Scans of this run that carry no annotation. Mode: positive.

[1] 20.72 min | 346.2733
**INTENSE (over 20%)** 346.270
**MODERATE (5 to 20%)** 314.243
**FAINT (up to 5%)** 104.008,240.269,253.019,207.826,286.213,116.836,127.005,110.947,153.853,111.061,94.003,101.114

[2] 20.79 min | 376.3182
**INTENSE (over 20%)** 376.318
**FAINT (up to 5%)** 321.029,316.161,244.997,147.021,91.054,163.015,223.052

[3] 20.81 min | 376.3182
**INTENSE (over 20%)** 376.318,321.041
**MODERATE (5 to 20%)** 279.090
**FAINT (up to 5%)** 316.149,223.023,146.967,359.311,358.327

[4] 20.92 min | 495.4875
**INTENSE (over 20%)** 128.953,479.045,242.247,184.074,439.204,405.345
**MODERATE (5 to 20%)** 469.246,408.484,233.794,277.247,302.341,269.325,242.067,233.023,130.038,492.854,102.998

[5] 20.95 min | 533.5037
**INTENSE (over 20%)** 280.204,433.166,254.212
**MODERATE (5 to 20%)** 263.261,515.565,489.305,245.152,449.343
**FAINT (up to 5%)** 516.539,488.361,431.482,473.445

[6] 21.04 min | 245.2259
**INTENSE (over 20%)** 176.143,190.145,162.109,164.131,175.119,148.084,161.083,218.207,134.066,147.082,204.187,150.067,163.123,133.028,122.027,121.074,149.106,136.077

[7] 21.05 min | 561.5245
**INTENSE (over 20%)** 281.218,282.220,280.233
**MODERATE (5 to 20%)** 264.201,246.183,263.167,265.289,245.235
**FAINT (up to 5%)** 503.501,544.507,543.499,504.398,247.270,502.422

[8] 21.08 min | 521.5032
**INTENSE (over 20%)** 280.266,504.437
**MODERATE (5 to 20%)** 242.225,503.421,263.323,245.297,184.124
**FAINT (up to 5%)** 461.460,485.448,463.346,486.299,476.386

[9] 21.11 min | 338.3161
**INTENSE (over 20%)** 321.353,320.299,296.180,265.263,303.355,240.052,254.125,212.044
**MODERATE (5 to 20%)** 278.307,282.183,225.991,178.199,279.306,237.112,322.244,114.118,336.206,250.114

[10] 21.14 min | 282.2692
**INTENSE (over 20%)** 265.255,247.261
**MODERATE (5 to 20%)** 264.269
**FAINT (up to 5%)** 246.297,245.253

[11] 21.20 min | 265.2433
**INTENSE (over 20%)** 247.220
**MODERATE (5 to 20%)** 246.250,245.205,163.086,164.175
**FAINT (up to 5%)** 151.034,166.114,109.012,123.067,150.088,165.104,177.152,110.144,137.076,136.111,95.008,149.134,152.086

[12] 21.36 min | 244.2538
**INTENSE (over 20%)** 175.094,161.114,189.130,163.156,147.060,149.060,133.036,121.033,135.020,217.172,203.153
**MODERATE (5 to 20%)** 123.037,177.111,119.079,137.138,95.039,109.092,151.137

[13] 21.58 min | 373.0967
**INTENSE (over 20%)** 283.263,357.068,284.267
**MODERATE (5 to 20%)** 287.006,268.995
**FAINT (up to 5%)** 285.009,191.799,267.998

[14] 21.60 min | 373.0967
**INTENSE (over 20%)** 357.082,283.226
**MODERATE (5 to 20%)** 284.198
**FAINT (up to 5%)** 356.410,355.315

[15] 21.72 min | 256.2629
**INTENSE (over 20%)** 239.188,221.162,238.156
**MODERATE (5 to 20%)** 220.220,219.163
**FAINT (up to 5%)** 196.180,137.070,128.047,169.186,116.081,125.041,197.177,222.192,137.940,201.189,95.057,175.167,228.095

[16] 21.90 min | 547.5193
**INTENSE (over 20%)** 280.291,268.264
**MODERATE (5 to 20%)** 263.214
**FAINT (up to 5%)** 245.223,530.511,529.518

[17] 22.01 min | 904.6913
**INTENSE (over 20%)** 887.779,231.164,886.912
**MODERATE (5 to 20%)** 289.209,233.122,347.184,405.257,349.273,291.277,463.333,817.618,407.235,173.181
**FAINT (up to 5%)** 465.539,367.407,523.502,599.535,860.429

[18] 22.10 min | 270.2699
**INTENSE (over 20%)** 253.189,235.172
**MODERATE (5 to 20%)** 233.150,252.181
**FAINT (up to 5%)** 234.167,150.056

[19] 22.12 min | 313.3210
**INTENSE (over 20%)** 295.268,296.308,278.326
**MODERATE (5 to 20%)** 281.326,239.269,299.311,253.211,229.249,201.181,267.283,211.196,215.220,95.128,193.100,187.076,225.280,257.261,243.207

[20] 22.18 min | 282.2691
**INTENSE (over 20%)** 265.209,247.182
**MODERATE (5 to 20%)** 264.238
**FAINT (up to 5%)** 246.198,245.190

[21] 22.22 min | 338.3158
**INTENSE (over 20%)** 320.355,321.363,282.234,303.378,254.236,268.209,278.205
**MODERATE (5 to 20%)** 296.180,279.251,292.177,280.348,265.321,184.148,122.886,264.250,252.848,247.208,152.107

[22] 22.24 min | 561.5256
**INTENSE (over 20%)** 281.233,282.279,280.247,544.492,543.504
**MODERATE (5 to 20%)** 263.201,502.371,264.323,503.439,265.205,545.338,461.251,501.587,247.283
**FAINT (up to 5%)** 427.731,525.422,294.341,208.079

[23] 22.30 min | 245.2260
**INTENSE (over 20%)** 176.063,162.029,190.097,164.086,160.990,147.055,175.162,148.038,204.232,150.102,133.994,218.114,133.044,163.143,149.037,136.091,120.989,189.112

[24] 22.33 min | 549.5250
**INTENSE (over 20%)** 281.251,280.256,282.300,269.278,531.618
**MODERATE (5 to 20%)** 268.273,489.377,270.250,532.612,263.311,184.029,491.221,464.328,247.221,246.259,401.384,265.282,486.353

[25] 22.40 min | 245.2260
**INTENSE (over 20%)** 175.086,161.050,147.035,189.085,163.079,133.002,149.057,121.023,217.140,134.996,203.109
**MODERATE (5 to 20%)** 118.994,123.033,177.142,109.112,137.049,95.017,81.074

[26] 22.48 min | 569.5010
**INTENSE (over 20%)** 561.376,552.498,551.499,553.573,302.318,509.414,511.704
**MODERATE (5 to 20%)** 534.568,524.617,510.732,380.364,481.570,535.586,560.002,441.309,526.556,352.157,436.474

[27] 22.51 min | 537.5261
**INTENSE (over 20%)** 269.256,270.237,268.284,520.284
**MODERATE (5 to 20%)** 519.541,521.214,504.235
**FAINT (up to 5%)** 479.477,281.090,505.256,253.217,477.508,282.042,251.311

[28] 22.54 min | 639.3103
**INTENSE (over 20%)** 583.249,527.186,582.246
**MODERATE (5 to 20%)** 639.312,526.184,394.090,395.091
**FAINT (up to 5%)** 393.086,337.023,338.027,471.124,470.122,339.029

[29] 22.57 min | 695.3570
**INTENSE (over 20%)** 610.473,677.687,678.600,676.575,637.612,601.963,686.895,184.022,663.392,376.055,685.967,665.964,481.349,635.524,632.618,693.217,520.619,420.220

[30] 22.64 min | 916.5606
**INTENSE (over 20%)** 581.243,637.306,525.180
**MODERATE (5 to 20%)** 393.086
**FAINT (up to 5%)** 337.024

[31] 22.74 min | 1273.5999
**INTENSE (over 20%)** 637.292,581.243
**MODERATE (5 to 20%)** 525.182
**FAINT (up to 5%)** 637.910,469.165

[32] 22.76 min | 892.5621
**INTENSE (over 20%)** 581.243,637.305,525.180
**MODERATE (5 to 20%)** 256.263,393.086
**FAINT (up to 5%)** 337.024

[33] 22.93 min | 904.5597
**INTENSE (over 20%)** 581.242,637.305,525.180
**MODERATE (5 to 20%)** 393.086
**FAINT (up to 5%)** 268.264,337.022

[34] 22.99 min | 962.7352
**INTENSE (over 20%)** 945.740,231.020,944.997
**MODERATE (5 to 20%)** 289.041,407.183,347.177,233.156,405.267,291.251,463.426,465.402,349.267
**FAINT (up to 5%)** 659.369,599.532,660.521,541.449,657.541,610.452

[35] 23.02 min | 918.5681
**INTENSE (over 20%)** 582.245,583.248,526.184,527.185,525.180,581.243,394.089,393.087,337.024
**MODERATE (5 to 20%)** 338.026,470.118,395.092,469.123,147.118,471.119,339.028,639.323
**FAINT (up to 5%)** 638.308

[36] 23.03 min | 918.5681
**INTENSE (over 20%)** 639.376,638.414,637.372
**MODERATE (5 to 20%)** 280.211,281.232
**FAINT (up to 5%)** 582.398,282.247

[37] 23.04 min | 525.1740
**INTENSE (over 20%)** 525.181,469.119
**MODERATE (5 to 20%)** 239.048,470.122,337.025
**FAINT (up to 5%)** 413.056,393.088,295.110,283.110,227.048,240.051,141.070

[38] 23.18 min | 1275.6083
**INTENSE (over 20%)** 638.346,637.344,639.333,582.249,581.260
**MODERATE (5 to 20%)** 583.276,525.199,526.171,527.166
**FAINT (up to 5%)** 470.220

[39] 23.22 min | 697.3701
**INTENSE (over 20%)** 581.243,637.306
**MODERATE (5 to 20%)** 659.291,577.517,525.173
**FAINT (up to 5%)** 92.065,394.733,569.485,649.671,550.122,202.959,349.102

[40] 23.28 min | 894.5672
**INTENSE (over 20%)** 582.246,583.249,581.243,639.311,526.184,638.309
**MODERATE (5 to 20%)** 527.186,256.263,525.180,257.267,493.113,659.287,393.088,637.305,394.091
**FAINT (up to 5%)** 337.025,395.094

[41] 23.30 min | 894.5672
**INTENSE (over 20%)** 639.346,638.391,637.388
**FAINT (up to 5%)** 582.303

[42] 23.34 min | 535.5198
**INTENSE (over 20%)** 280.260
**MODERATE (5 to 20%)** 256.253,279.238,519.287,263.311,278.231,517.493
**FAINT (up to 5%)** 518.631,245.245,503.242,475.474,281.113

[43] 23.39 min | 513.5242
**INTENSE (over 20%)** 257.267,256.264,258.270
**FAINT (up to 5%)** 312.298,336.670,350.999,184.134,267.306,189.989,511.175

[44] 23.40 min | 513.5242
**INTENSE (over 20%)** 257.230,258.236,256.239

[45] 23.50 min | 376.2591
**INTENSE (over 20%)** 376.259
**FAINT (up to 5%)** 113.060,230.949,189.804,128.951,129.919,183.188,119.966

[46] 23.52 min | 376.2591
**INTENSE (over 20%)** 131.006,358.363,359.292,113.017,302.254,293.205,320.248,316.212,317.166,83.080,318.179
**MODERATE (5 to 20%)** 340.316,308.353,333.143,189.177,319.071,321.073,110.877

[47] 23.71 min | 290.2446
**INTENSE (over 20%)** 272.199,273.193
**MODERATE (5 to 20%)** 189.149,192.147,216.161,255.203,206.141,178.161,164.129
**FAINT (up to 5%)** 191.125,234.059,177.134,149.012,137.176,175.193,194.115,247.132,154.013

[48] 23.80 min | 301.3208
**INTENSE (over 20%)** 284.191,172.071,107.004,182.123,248.251,228.279,277.848,172.047,102.008

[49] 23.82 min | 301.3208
**INTENSE (over 20%)** 283.209,284.266
**MODERATE (5 to 20%)** 245.149,213.090,217.116,255.185,265.332,273.263,259.209,219.180,175.218,161.110,257.079,163.070,188.979,215.157
**FAINT (up to 5%)** 231.087,149.116

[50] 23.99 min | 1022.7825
**INTENSE (over 20%)** 1005.747,348.221,289.117,744.404
**MODERATE (5 to 20%)** 937.703,964.574,231.119,232.155,658.576,1004.764,938.482,405.386,860.617,526.376,233.166,883.030,717.715,291.178

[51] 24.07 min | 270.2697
**INTENSE (over 20%)** 253.223,252.166
**MODERATE (5 to 20%)** 235.284,234.284,228.186
**FAINT (up to 5%)** 217.218,201.147,254.309,225.246,97.122,207.135,209.062,242.063

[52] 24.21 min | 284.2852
**INTENSE (over 20%)** 267.213,249.197
**MODERATE (5 to 20%)** 266.239,248.222,247.213
**FAINT (up to 5%)** 228.186,151.057,150.062

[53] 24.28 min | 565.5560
**INTENSE (over 20%)** 283.252,284.245,282.276
**FAINT (up to 5%)** 266.226

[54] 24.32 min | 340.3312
**INTENSE (over 20%)** 322.289,267.317,323.208,228.137
**MODERATE (5 to 20%)** 298.302,280.330,265.274,281.308,97.116,325.169,294.357,296.885,277.747,95.056,309.349,252.170,186.013,285.216

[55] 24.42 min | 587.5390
**INTENSE (over 20%)** 306.338,569.481,570.451,282.286,456.244,499.474,445.696,527.454,528.444,370.373,289.158,447.456,529.523
**MODERATE (5 to 20%)** 425.315,512.512,553.479,552.583,513.531

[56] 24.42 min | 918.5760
**INTENSE (over 20%)** 581.242,637.305,525.180
**MODERATE (5 to 20%)** 393.086
**FAINT (up to 5%)** 282.279,337.024

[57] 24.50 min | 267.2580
**INTENSE (over 20%)** 249.211,248.204
**MODERATE (5 to 20%)** 247.200,97.024,151.086,112.037,165.127,95.051,150.052,152.063,98.069,81.083,96.083,136.002,123.005,111.040
**FAINT (up to 5%)** 109.088,110.030

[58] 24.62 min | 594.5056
**INTENSE (over 20%)** 346.208,344.193,313.236,282.279,263.237
**MODERATE (5 to 20%)** 245.227,280.264,362.204,248.098,265.253,234.084,247.243,109.101
**FAINT (up to 5%)** 95.085,121.101,163.148,128.106,123.117

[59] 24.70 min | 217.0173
**INTENSE (over 20%)** 173.013,155.069,199.059
**MODERATE (5 to 20%)** 111.056,157.116,159.195,133.058,175.119,161.143,200.148,114.949,134.982
**FAINT (up to 5%)** 129.081,143.109,130.033,158.110,103.017,114.093

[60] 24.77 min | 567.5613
**INTENSE (over 20%)** 284.255,285.245,283.248,286.254,282.218
**FAINT (up to 5%)** 549.414,495.406,267.241,266.272,550.500,507.554

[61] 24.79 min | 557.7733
**INTENSE (over 20%)** 515.404,540.571,541.579,539.514,417.279,497.514,163.979,523.578,514.680
**MODERATE (5 to 20%)** 483.368,499.293,469.401,299.350,411.440,460.520,522.564,418.394,513.515

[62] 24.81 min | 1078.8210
**INTENSE (over 20%)** 1061.765,291.202,289.058,231.137
**MODERATE (5 to 20%)** 347.105,521.378,405.356,465.334,1060.826,523.490,483.476,247.133,349.245,639.529,233.116,581.479,425.354,637.637

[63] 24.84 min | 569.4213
**INTENSE (over 20%)** 288.297,551.474,428.479,552.470
**MODERATE (5 to 20%)** 509.471,429.442,311.323,481.529,525.522,283.331,542.101,523.424,495.415,309.236,397.306,289.169,313.266,395.371

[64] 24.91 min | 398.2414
**INTENSE (over 20%)** 398.241
**FAINT (up to 5%)** 335.202,132.102,353.210,266.283,294.315,380.354,352.304

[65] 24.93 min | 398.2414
**INTENSE (over 20%)** 380.367,381.399,338.381,335.355
**MODERATE (5 to 20%)** 362.380,352.399,325.252,363.352,132.034,267.248,326.400,310.223,309.325,299.218,268.326,339.330,324.223,337.365

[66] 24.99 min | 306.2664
**INTENSE (over 20%)** 289.266,271.325
**MODERATE (5 to 20%)** 288.231,250.206
**FAINT (up to 5%)** 135.081,210.214

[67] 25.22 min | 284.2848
**INTENSE (over 20%)** 267.234,249.208
**MODERATE (5 to 20%)** 266.267,248.229,247.220
**FAINT (up to 5%)** 228.176,165.132,200.140,214.175

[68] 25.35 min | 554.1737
**INTENSE (over 20%)** 537.496
**MODERATE (5 to 20%)** 283.293,284.306,536.457,272.271,271.280,282.284
**FAINT (up to 5%)** 270.325

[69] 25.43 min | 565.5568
**INTENSE (over 20%)** 283.294,284.285,282.304
**FAINT (up to 5%)** 266.227

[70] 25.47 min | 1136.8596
**INTENSE (over 20%)** 1119.818,289.163,1118.614,291.250
**MODERATE (5 to 20%)** 405.468,347.288,639.631,523.495,773.617,465.429,715.786,463.372,349.412,541.395,483.523,425.411,755.642,1076.714

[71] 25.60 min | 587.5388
**INTENSE (over 20%)** 531.408,569.464,530.355,570.398
**MODERATE (5 to 20%)** 527.446,529.538,446.984,544.474,503.229,502.274,532.376,552.293,528.384,511.432,326.101,457.338,573.320,389.454

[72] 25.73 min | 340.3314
**INTENSE (over 20%)** 340.335,322.287
**MODERATE (5 to 20%)** 266.299,309.295,269.316,248.245,323.382,280.341,284.268,305.309
**FAINT (up to 5%)** 304.347,97.079,324.340,267.280,186.226,281.280,265.264,237.158

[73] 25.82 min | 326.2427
**INTENSE (over 20%)** 298.283,308.298,309.278,251.023
**MODERATE (5 to 20%)** 267.203
**FAINT (up to 5%)** 291.187,281.237,88.032,205.101

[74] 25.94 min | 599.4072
**INTENSE (over 20%)** 220.178,219.174,221.181
**FAINT (up to 5%)** 219.072,190.848,94.042,402.816,468.111,545.591,581.981,574.373,218.006,106.869,535.261,496.084

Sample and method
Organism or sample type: Homo sapiens
Instrument: LTQ Orbitrap Velos
Sample: time: 24 hours; material: Calu-3 2B4 cells; treatment: icMERS-CoV infection; method: lipidomics, positive mode
Data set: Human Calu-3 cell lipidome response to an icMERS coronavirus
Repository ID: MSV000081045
